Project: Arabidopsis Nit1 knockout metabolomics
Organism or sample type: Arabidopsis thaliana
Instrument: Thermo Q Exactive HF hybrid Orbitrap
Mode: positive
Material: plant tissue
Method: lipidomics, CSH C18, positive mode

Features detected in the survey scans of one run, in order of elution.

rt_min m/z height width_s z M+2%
8.68 792.6122 1.0e6 4 1 23
8.68 635.5984 7.3e5 4 1 -
8.68 214.1057 6.0e5 23 - -
8.70 1016.8467 2.1e6 4 1 24
8.70 439.3940 1.7e6 3 1 -
8.70 718.6836 1.5e6 5 1 14
8.70 739.6015 1.2e6 4 1 15
8.70 421.3835 1.1e6 4 1 -
8.70 734.6460 1.0e6 3 1 -
8.70 205.1227 6.5e5 3 - -
8.71 191.1069 1.6e6 3 1 -
8.71 151.0756 1.2e6 3 - -
8.71 192.1631 7.0e5 3 2 -
8.71 533.4369 5.9e5 3 1 -
8.71 397.3109 5.7e5 3 1 -
8.71 465.3739 5.3e5 3 1 -
8.71 601.4981 5.3e5 3 - -
8.71 395.2950 5.2e5 3 1 -
8.72 750.6312 2.1e6 4 - -
8.72 789.5950 1.6e6 4 1 27
8.72 772.6137 1.4e6 4 - -
8.72 160.0759 1.2e6 4 - -
8.72 209.0811 1.2e6 7 1 -
8.72 295.2274 1.0e6 4 1 -
8.72 749.6240 8.3e5 4 - -
8.72 633.5979 5.8e5 4 - -
8.72 920.3127 2.2e6 3 1 78
8.74 691.6035 5.9e5 4 1 -
8.74 880.6286 5.1e5 6 1 -
8.75 758.0021 8.0e5 5 2 -
8.76 656.6626 3.1e6 5 1 -
8.76 637.6495 9.7e5 5 - -
8.76 704.6352 7.6e5 4 1 -
8.77 367.3364 9.2e5 5 1 -
8.77 639.5123 5.7e5 4 1 -
8.78 680.5986 1.2e6 3 1 15
8.78 409.3835 8.7e5 7 1 -
8.78 862.6185 7.3e5 4 1 29
8.79 636.6453 2.4e6 5 - -
8.79 1016.8462 1.2e6 6 - -
8.79 722.7035 1.1e6 3 1 -
8.79 415.4305 7.4e5 5 - -
8.79 543.4934 6.5e5 8 1 -
8.79 637.5566 6.3e5 3 1 -
8.79 744.6858 5.5e5 3 1 -
8.79 1022.8025 5.4e5 4 1 -
8.80 141.0006 4.1e6 14 - -
8.82 782.6464 6.9e5 3 - -
8.84 1017.8500 8.8e5 5 - -
8.85 1055.1927 1.1e6 5 - -
8.85 132.1385 6.4e5 39 - -
8.86 860.7337 2.7e6 4 1 25
8.86 811.6960 5.7e5 4 - -
8.86 285.0098 5.3e5 2 - -
8.86 865.6894 5.2e6 4 1 14
8.86 263.8198 5.2e6 3 - -
8.86 1082.3135 5.1e6 3 1 61
8.86 264.0693 4.9e6 3 2 -
8.86 263.5697 4.7e6 3 - -
8.86 1081.3102 3.9e6 3 - -
8.86 263.8288 3.2e6 3 - -
8.86 264.3191 3.2e6 3 2 -
8.86 264.0784 3.1e6 3 2 -
8.86 263.5788 3.0e6 3 - -
8.86 1106.3069 2.7e6 3 1 58
8.86 1105.3108 2.3e6 4 - -
8.86 1124.3780 2.1e6 3 1 93
8.86 1039.2775 1.9e6 4 1 103
8.86 264.3282 1.8e6 3 2 -
8.86 397.3833 1.4e6 7 - -
8.86 191.0705 9.5e5 9 - -
8.86 716.6714 7.6e5 7 - -
8.86 871.6792 6.5e5 3 - -
8.86 299.0620 5.6e5 4 - -
8.87 159.0113 1.1e6 45 - -
8.87 414.2702 7.6e5 3 - -
8.87 393.2913 6.1e5 22 - -
8.89 214.1015 8.9e5 3 - -
8.91 704.6352 3.4e6 6 1 15
8.91 806.6278 1.1e6 3 1 -
8.91 708.6296 9.0e5 3 1 -
8.91 599.5045 7.2e5 3 - -
8.91 214.0804 1.2e6 2 - -
8.91 920.7719 1.1e6 4 1 31
8.91 214.1013 9.1e5 3 - -
8.91 962.8184 5.6e5 3 1 29
8.91 409.3836 5.2e5 6 - -
8.93 882.7345 7.9e5 4 1 -
8.93 913.6696 7.9e5 4 1 -
8.93 919.7513 5.6e5 3 - -
8.94 150.0269 3.7e6 4 - -
8.94 764.6355 9.5e5 6 1 -
8.94 131.1625 2.2e6 13 - -
8.94 163.1331 2.0e6 48 1 -
8.94 233.1124 6.4e5 25 - -
8.96 413.2667 2.9e6 18 - -
8.96 302.1448 2.0e6 18 - -
8.96 436.3426 6.4e5 13 - -
8.96 614.5884 6.4e5 3 1 -
8.96 611.5563 5.8e5 6 - -
8.98 216.0948 8.8e5 17 - -
9.00 141.0006 3.7e6 5 - -
9.00 150.0269 3.2e6 4 - -
9.00 214.1012 1.3e6 5 - -
9.00 744.6664 6.2e5 4 1 -
9.02 684.6302 7.0e5 4 - -
9.02 216.9231 7.0e5 30 - -
9.03 131.1626 2.4e6 19 1 -
9.04 1016.8456 2.7e6 5 1 30
9.04 1021.7999 1.6e6 5 1 33
9.04 141.0006 3.7e6 2 - -
9.04 214.1021 1.4e6 5 - -
9.04 746.0024 1.3e6 3 2 -
9.04 814.6543 5.4e5 3 1 -
9.05 756.7026 1.3e6 4 1 17
9.05 214.0742 5.0e5 13 - -
9.07 686.6460 1.4e6 5 1 -
9.09 141.0006 3.7e6 8 - -
9.10 1114.3016 8.0e5 3 1 96
9.10 758.6799 5.3e5 3 1 -
9.12 688.6611 1.1e6 4 1 -
9.12 325.2897 5.3e5 3 - -
9.12 477.4463 1.7e6 4 1 -
9.12 763.6768 1.4e6 4 1 -
9.12 811.7448 1.3e6 5 - -
9.12 271.2424 7.0e5 3 - -
9.12 393.3519 6.6e5 2 - -
9.12 407.3678 5.8e5 3 - -
9.12 557.5089 5.8e5 3 - -
9.12 529.4779 5.5e5 4 - -
9.12 517.4775 5.3e5 2 1 -
9.12 464.4341 5.1e5 4 - -
9.13 196.1800 5.1e6 4 2 -
9.13 196.1858 3.3e6 4 2 -
9.13 805.6627 3.0e6 5 1 22
9.13 196.4307 3.0e6 4 - -
9.13 341.3208 2.5e6 4 1 -
9.13 545.5090 2.2e6 3 1 18
9.13 327.3050 2.1e6 3 1 -
9.13 395.3677 1.6e6 4 1 -
9.13 744.6676 1.6e6 2 1 -
9.13 259.2423 1.5e6 4 1 -
9.13 191.1796 1.4e6 4 - -
9.13 273.2580 1.3e6 3 1 -
9.13 812.7623 1.3e6 5 1 -
9.13 381.3520 1.2e6 3 1 -
9.13 667.6182 1.2e6 4 1 -
9.13 599.5561 1.2e6 3 1 -
9.13 205.1954 1.2e6 4 - -
9.13 531.4931 1.1e6 3 1 -
9.13 203.1797 1.1e6 4 - -
9.13 410.3870 1.0e6 3 - -
9.13 613.5716 9.9e5 3 1 -
9.13 231.2109 9.0e5 4 - -
9.13 313.2893 8.6e5 4 - -
9.13 339.3051 8.5e5 2 - -
9.13 245.2267 8.4e5 4 - -
9.13 463.4303 8.2e5 4 - -
9.13 285.2580 7.9e5 4 1 -
9.13 135.1170 7.8e5 3 - -
9.13 423.3994 7.2e5 2 - -
9.13 353.3208 7.1e5 3 - -
9.13 790.8151 5.6e5 3 - -
9.13 367.3363 5.6e5 3 - -
9.13 778.7237 5.3e5 3 - -
9.13 786.6556 5.3e5 5 - -
9.13 489.4462 5.2e5 3 - -
9.13 299.2737 5.1e5 2 - -
9.13 475.4303 5.0e5 4 - -
9.13 747.6079 5.0e5 5 - -
9.14 409.3834 2.0e6 4 - -
9.14 196.4365 1.9e6 4 - -
9.14 449.4147 1.7e6 3 1 -
9.14 217.1953 1.7e6 4 - -
9.14 149.1327 1.6e6 4 - -
9.14 847.6484 1.4e6 4 1 41
9.14 189.1640 1.4e6 4 1 -
9.14 741.6176 1.3e6 2 1 -
9.14 421.3833 1.2e6 3 1 -
9.14 163.1482 8.8e5 3 - -
9.14 355.3365 8.3e5 3 - -
9.14 177.1641 7.7e5 4 - -
9.14 257.2267 6.8e5 3 - -
9.14 543.4929 5.9e5 2 - -
9.14 214.1056 5.5e5 14 - -
9.14 129.1024 5.2e5 27 - -
9.15 439.3941 1.0e6 4 1 -
9.15 780.7041 5.0e5 3 - -
9.17 994.3314 2.5e6 4 1 78
9.17 216.0950 8.8e5 8 - -
9.17 214.0742 5.0e5 3 - -
9.17 214.0804 1.4e6 14 - -
9.17 268.3003 1.2e6 8 1 -
9.18 550.5929 6.6e5 3 1 -
9.20 864.6334 1.1e6 4 1 30
9.21 324.2173 2.3e6 5 1 -
9.21 281.1654 1.2e6 55 - -
9.21 191.0706 9.6e5 9 1 -
9.21 706.6512 7.0e5 3 1 -
9.21 413.2666 2.6e6 4 1 -
